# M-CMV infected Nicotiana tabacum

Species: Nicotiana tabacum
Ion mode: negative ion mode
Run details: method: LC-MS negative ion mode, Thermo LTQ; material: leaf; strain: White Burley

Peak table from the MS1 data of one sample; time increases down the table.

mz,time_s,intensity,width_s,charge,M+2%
693.5,334,3.6e3,9,-,-
688.9,334,3.1e3,2,-,-
465.7,334,2.9e3,9,-,-
830.0,334,2.6e3,6,-,-
597.6,334,2.1e3,11,-,-
616.6,334,1.9e3,6,-,-
956.6,334,1.8e3,4,-,-
625.6,334,1.7e3,8,-,-
894.2,334,1.6e3,5,-,-
743.0,334,1.5e3,4,-,-
854.5,334,1.5e3,4,-,-
892.4,334,1.4e3,5,-,-
838.7,334,1.2e3,2,-,-
805.4,335,4.3e3,3,-,-
508.1,335,2.4e3,9,-,-
901.3,335,1.6e3,2,-,-
817.4,335,5.8e3,2,-,-
814.9,335,5.4e3,2,1,-
864.2,335,4.1e3,13,1,-
156.3,335,2.6e3,2,-,-
931.2,335,2.6e3,3,-,-
685.2,335,2.4e3,3,-,-
722.7,335,2.1e3,6,-,-
906.4,335,2.0e3,5,-,-
772.2,335,1.7e3,3,-,-
501.4,335,1.6e3,3,-,-
801.7,335,1.6e3,4,1,-
902.6,335,1.5e3,3,-,-
567.7,335,1.5e3,5,-,-
362.6,335,1.1e3,4,-,-
353.2,335,5.8e3,9,-,-
917.6,335,5.5e3,2,-,-
652.9,335,5.3e3,18,-,-
816.4,335,4.3e3,3,-,-
879.4,335,1.9e3,2,-,-
508.5,335,1.8e3,9,-,-
699.0,335,1.7e3,4,-,-
170.3,335,1.6e3,19,-,-
724.5,335,1.4e3,5,-,-
655.2,336,5.1e3,6,1,-
